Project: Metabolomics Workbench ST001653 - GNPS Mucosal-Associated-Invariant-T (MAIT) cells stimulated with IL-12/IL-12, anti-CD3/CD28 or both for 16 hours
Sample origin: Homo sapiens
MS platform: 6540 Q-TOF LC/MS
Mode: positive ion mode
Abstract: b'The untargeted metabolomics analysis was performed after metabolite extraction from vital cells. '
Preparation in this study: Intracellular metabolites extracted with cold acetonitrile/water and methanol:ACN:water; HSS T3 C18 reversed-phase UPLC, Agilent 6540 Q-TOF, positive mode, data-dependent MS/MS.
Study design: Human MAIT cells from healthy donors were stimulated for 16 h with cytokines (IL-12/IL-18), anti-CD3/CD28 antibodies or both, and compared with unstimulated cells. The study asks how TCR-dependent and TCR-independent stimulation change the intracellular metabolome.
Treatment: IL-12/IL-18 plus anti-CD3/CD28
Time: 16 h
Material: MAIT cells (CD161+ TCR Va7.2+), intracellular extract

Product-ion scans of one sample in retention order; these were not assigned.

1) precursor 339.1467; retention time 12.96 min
123.116 643
136.060 439
136.098 54
140.142 234
163.069 395
168.075 999
168.992 400
187.061 690
194.191 237
198.063 128
209.162 977
211.831 87
223.284 107
226.913 723
239.089 592
239.124 78
243.728 63
244.873 275
267.151 312
295.014 956
295.078 54
295.113 54
302.884 577
307.155 460
309.166 288

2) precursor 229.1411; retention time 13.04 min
83.051 121
84.080 176
84.106 18
84.960 380
84.989 18
85.108 22
139.111 158
149.031 49
157.900 216
183.092 66
188.937 151
188.997 10
211.190 73
229.141 999

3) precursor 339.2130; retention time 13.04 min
71.050 95
80.947 157
81.039 21
82.002 95
83.051 59
84.082 45
100.077 19
111.042 118
124.122 106
125.070 136
125.115 11
137.021 22
145.048 66
163.079 131
163.115 13
163.131 10
180.972 59
182.901 57
195.065 61
199.950 119
202.101 82
207.061 76
216.123 68
223.093 30
246.224 38
258.844 48
261.194 154
261.238 15
262.955 10
265.141 59
267.120 78
267.155 60
278.978 113
284.150 24
339.215 999

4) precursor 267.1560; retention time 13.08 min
86.093 17
105.067 100
108.090 80
108.115 13
125.061 199
134.058 131
134.085 11
147.114 132
153.036 41
154.894 141
154.945 10
154.966 6
161.993 9
170.064 18
177.219 44
184.879 59
202.887 65
202.903 70
202.959 5
209.116 87
238.128 61
249.141 90
250.918 96
250.958 6
267.155 999

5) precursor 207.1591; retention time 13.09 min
74.917 115
81.032 990
81.069 33
84.958 628
84.989 63
93.072 665
107.084 231
127.953 603
127.992 31
130.006 982
130.054 76
131.083 79
136.981 583
137.050 31
149.060 219
153.093 999
153.132 75
164.110 137
165.110 500
165.146 78
167.035 941
167.088 44
192.106 904
192.186 33

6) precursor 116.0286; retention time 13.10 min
62.967 302
65.883 155
70.064 999
72.936 667
72.959 42

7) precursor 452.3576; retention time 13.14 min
80.946 140
99.006 32
145.061 92
153.049 341
177.091 213
177.118 45
193.082 371
211.088 44
216.072 249
237.088 87
253.070 168
262.920 79
270.107 67
279.072 75
282.903 154
321.174 63
324.373 82
324.724 115
326.944 70
331.006 103
342.309 221
350.846 35
353.210 130
371.834 49
377.756 37
391.659 44
397.333 42
404.363 49
407.275 123
407.827 221
408.763 185
418.813 230
418.866 30
425.304 113
432.417 43
452.356 999

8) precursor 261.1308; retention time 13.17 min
84.961 142
84.995 9
119.971 26
147.004 81
182.122 38
188.904 110
191.124 175
191.194 6
204.230 39
206.899 238
206.978 15
218.076 261
218.143 19
221.105 32
236.855 49
236.877 9
245.053 146
261.132 999

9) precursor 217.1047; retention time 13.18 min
88.075 625
88.963 91
98.975 600
99.000 56
118.919 999
121.075 391
136.930 670
139.040 425
155.069 584
155.097 86
155.118 32
155.173 184
180.918 219
180.942 40
181.066 70
182.958 798
183.010 48
190.002 55
217.102 623

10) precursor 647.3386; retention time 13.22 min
133.047 173
202.108 190
215.224 29
216.123 330
231.884 25
242.137 66
298.200 104
315.389 68
318.953 144
433.214 88
433.704 36
434.844 32
444.819 57
446.514 21
457.267 31
496.731 51
517.402 70
517.444 23
534.279 45
537.245 146
553.950 90
597.865 39
598.385 28
600.747 25
601.342 23
611.865 51
612.647 31
647.338 999

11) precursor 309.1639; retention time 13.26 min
80.049 17
80.946 21
99.077 20
127.113 62
136.062 46
152.140 59
155.947 13
160.133 10
164.076 24
169.029 101
171.854 52
195.098 47
202.103 13
202.157 25
221.883 52
222.917 22
234.894 8
248.167 14
248.884 26
250.147 18
251.136 50
268.190 79
277.140 66
279.156 25
291.145 33
309.168 999

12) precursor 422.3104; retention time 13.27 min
83.049 179
84.082 164
85.067 55
90.976 375
98.058 160
123.116 168
135.079 142
147.073 45
150.975 92
155.144 19
181.920 39
202.106 254
229.868 43
243.092 69
244.024 84
273.918 91
288.925 69
302.875 42
308.891 41
319.186 23
324.147 31
343.272 124
350.779 128
364.351 18
379.163 74
383.783 37
391.133 22
401.259 86
407.130 54
407.193 50
422.310 999

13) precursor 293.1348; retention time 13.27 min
73.065 999
82.046 380
82.943 340
84.959 552
84.996 53
85.006 23
90.978 672
91.020 61
91.052 347
91.068 123
91.079 60
112.109 54
118.972 273
121.100 100
123.043 308
123.062 60
124.117 86
155.103 208
161.001 175
165.053 316
165.075 56
181.081 290
181.137 22
210.110 655
213.854 643
250.860 68
264.123 181
264.143 85
293.136 727

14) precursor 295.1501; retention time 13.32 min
66.043 191
71.076 695
71.099 54
81.069 681
81.957 97
90.977 999
105.028 482
123.042 292
149.057 749
149.103 48
162.798 94
168.068 603
178.122 488
191.943 740
191.989 111
193.081 193
201.023 530
201.144 166
204.026 132
204.036 79
212.075 36
235.958 136
236.224 215
237.249 57
261.145 649
261.298 251
264.066 78
295.154 815

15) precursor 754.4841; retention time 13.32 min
92.032 100
184.168 145
226.947 261
227.027 24
258.259 18
339.701 19
366.162 24
385.268 200
405.727 205
467.348 182
467.393 34
542.308 57
561.080 24
591.351 87
592.674 67
608.576 57
612.663 65
618.145 43
618.906 57
663.684 101
664.748 59
669.610 32
689.986 132
693.579 49
693.606 33
702.008 37
704.425 26
705.572 65
708.910 57
708.937 44
719.219 56
719.435 152
723.171 51
754.482 999

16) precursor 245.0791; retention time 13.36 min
72.080 839
74.930 999
74.945 204
74.964 42
82.944 573
82.987 26
84.962 651
84.992 76
85.008 42
88.043 156
97.033 611
97.075 56
144.913 178
152.109 245
169.168 104
186.913 178
208.897 695
208.944 42
215.088 309
215.118 76
219.160 107
220.846 849
228.229 194

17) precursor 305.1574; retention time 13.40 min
60.045 44
68.056 135
68.092 8
86.943 139
86.985 9
139.074 54
159.111 49
201.862 52
201.878 19
207.100 85
220.996 61
242.195 33
251.031 14
253.975 58
267.089 47
274.876 64
274.907 15
297.101 19
305.156 999

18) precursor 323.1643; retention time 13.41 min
119.048 78
133.071 159
145.014 762
145.094 57
166.997 832
167.047 43
176.131 86
176.152 43
181.085 94
189.042 391
193.120 458
202.236 209
202.770 167
212.012 648
231.066 409
231.097 65
233.069 182
239.121 101
251.078 475
263.121 510
264.927 525
277.094 545
277.131 88
277.166 65
287.160 514
289.061 210
292.155 999
293.170 565
295.173 892
305.170 251

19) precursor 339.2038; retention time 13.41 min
81.074 235
87.044 982
87.087 56
88.950 43
93.030 517
117.071 690
117.098 80
120.043 524
120.073 68
135.039 601
211.908 689
219.773 37
224.982 166
225.108 439
225.138 82
229.115 358
235.026 152
248.076 510
254.106 738
278.970 814
279.048 44
279.168 86
282.873 443
283.151 487
297.171 182
322.163 437
322.208 999
322.283 37
324.380 257
327.369 287

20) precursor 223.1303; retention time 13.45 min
97.944 226
99.944 382
99.979 27
121.139 81
133.912 143
137.965 999
138.017 38
139.962 385
140.968 195
145.099 100
145.111 36
148.973 102
206.888 221

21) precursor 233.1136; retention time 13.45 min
72.936 685
72.962 41
76.934 48
83.973 548
84.113 62
84.958 304
85.069 230
85.103 191
87.001 470
111.080 352
114.074 427
145.014 711
145.048 95
145.187 48
155.038 999
155.084 69
155.105 34
163.127 75
172.910 159
185.195 126
185.992 365
215.175 314

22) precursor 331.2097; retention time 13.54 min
81.085 17
89.057 233
109.026 145
136.834 26
145.052 21
182.919 80
187.165 11
195.884 9
196.978 40
219.060 128
219.112 14
269.071 55
274.112 23
291.811 17
313.908 20
331.211 999

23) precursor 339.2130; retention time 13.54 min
80.948 75
82.074 143
82.108 8
95.085 118
97.010 46
123.041 84
164.927 85
184.132 124
184.188 8
206.899 84
218.931 36
227.006 7
233.111 65
256.273 15
261.142 63
273.181 48
276.824 41
282.221 8
283.204 63
288.144 17
309.186 51
321.204 33
339.213 999

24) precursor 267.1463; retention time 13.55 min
81.069 760
81.093 68
84.959 488
84.981 53
86.986 68
109.035 471
115.034 298
120.079 738
120.119 45
137.111 120
151.031 999
151.071 68
172.894 85
184.884 296
188.906 445
195.068 471
195.100 57
197.073 741
209.046 469
209.086 469
209.144 242
209.210 35
210.012 62
219.268 229
251.305 87

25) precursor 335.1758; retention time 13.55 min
80.946 149
82.979 300
84.959 646
84.996 56
102.091 999
102.123 97
174.059 438
187.980 608
210.014 55
217.085 373
217.115 64
235.086 90
236.170 127
237.108 104
245.102 172
251.127 143
255.172 507
255.220 50
261.104 187
272.846 98
285.183 130
291.304 85
292.016 285
292.051 41
294.128 267
304.094 421
304.170 56
305.170 235
319.983 60
330.694 58

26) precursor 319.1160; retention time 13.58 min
97.029 999
97.065 69
97.080 38
109.866 78
136.061 586
136.107 33
218.923 73
233.071 624
245.145 467
302.889 274
304.164 132
312.952 50
319.112 627

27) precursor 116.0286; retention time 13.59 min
62.929 508
68.006 999
68.030 64
72.938 686
72.965 63

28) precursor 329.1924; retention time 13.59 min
80.947 229
123.118 320
136.058 107
169.063 68
170.982 34
181.850 61
189.934 36
201.029 495
201.077 46
201.090 38
201.133 256
203.064 201
203.107 424
203.177 33
209.893 39
241.133 311
263.122 412
263.186 26
273.174 52
286.845 160
293.173 180
329.192 999

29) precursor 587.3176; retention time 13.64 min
209.123 38
216.122 641
216.187 54
217.123 307
226.950 117
275.786 44
340.247 230
361.984 52
373.197 86
387.061 201
387.157 19
393.950 15
401.102 37
428.988 103
434.778 140
434.844 15
435.129 45
435.178 17
456.360 15
460.810 133
474.717 24
476.786 91
476.985 104
488.209 59
512.211 200
513.354 23
542.796 313
567.568 159
584.619 90
584.677 15
584.745 31
587.317 999

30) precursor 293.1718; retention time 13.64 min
67.055 630
67.076 84
67.093 27
73.916 65
80.948 999
80.990 71
90.974 297
133.084 122
140.907 107
179.066 53
216.887 229
234.015 62
239.957 297
249.058 411
249.200 305

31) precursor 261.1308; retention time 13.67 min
69.017 7
80.890 29
84.959 177
85.015 6
137.109 8
178.071 114
178.097 20
203.088 79
207.029 108
207.064 15
207.113 6
261.130 999

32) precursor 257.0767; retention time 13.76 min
91.053 239
93.089 77
95.084 599
95.125 39
98.973 46
126.052 548
137.960 520
142.911 224
175.005 231
178.079 129
189.089 170
213.085 438
214.974 45
224.899 82
229.082 999
229.145 42
229.914 254
257.075 994

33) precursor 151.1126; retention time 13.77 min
66.932 999
67.053 818
68.980 672
70.979 914
98.095 807
110.008 653
123.080 990

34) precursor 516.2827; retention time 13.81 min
86.094 51
110.085 11
135.001 36
140.109 12
177.920 17
192.937 26
198.061 16
257.072 48
343.075 13
352.162 24
369.807 14
382.884 22
402.952 20
406.064 14
417.991 10
423.779 17
433.122 20
443.168 24
443.456 29
459.962 17
500.314 28
516.283 999

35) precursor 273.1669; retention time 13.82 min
60.887 129
82.075 670
82.100 54
90.978 390
107.069 678
114.057 105
115.111 999
115.157 71
130.887 739
130.945 41
137.923 205
140.917 634
140.969 66
170.105 67
180.894 394
191.091 886
191.127 106
201.884 387
201.911 498
203.162 370
205.121 253
238.059 197
255.816 259
255.877 41

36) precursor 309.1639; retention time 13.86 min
93.068 586
97.937 573
123.040 776
123.087 71
123.154 124
137.056 339
153.091 168
169.177 22
176.022 334
201.887 63
222.796 89
224.106 227
224.124 75
226.927 239
250.877 127
288.276 163
309.168 999

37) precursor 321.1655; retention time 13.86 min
80.055 323
82.958 337
84.981 38
86.060 388
107.048 999
107.101 38
109.065 824
109.104 95
121.006 160
124.886 112
158.077 43
167.038 380
167.065 272
189.797 146
216.982 123
226.749 56
235.091 249
249.143 655
249.192 58
251.053 171
253.137 768
253.229 33
256.899 61
261.109 641
263.125 483
263.225 23
268.905 426
293.167 502
293.201 103
321.169 599

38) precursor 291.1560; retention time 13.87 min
164.909 464
173.176 182
184.930 132
203.175 365
207.064 982
207.123 90
212.142 67
219.188 385
237.037 101
251.062 999
261.140 282

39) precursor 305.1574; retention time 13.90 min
102.092 70
102.110 14
102.134 7
124.110 11
124.988 17
126.035 26
149.054 27
181.125 6
190.095 138
190.174 6
202.894 10
215.119 97
215.157 11
215.182 6
244.204 61
261.126 68
289.181 108
289.252 5
290.208 63
305.160 999

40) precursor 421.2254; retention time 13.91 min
90.977 270
91.119 66
96.016 377
117.857 85
123.118 393
148.080 633
220.935 454
223.087 303
226.946 603
253.142 394
257.835 213
278.883 174
289.275 116
305.144 71
314.806 356
330.824 272
332.880 999
349.153 440
355.034 393
355.366 194
355.389 112
359.051 89
363.756 192
385.133 255
387.185 70
387.203 63
388.684 80
389.193 439
415.200 111
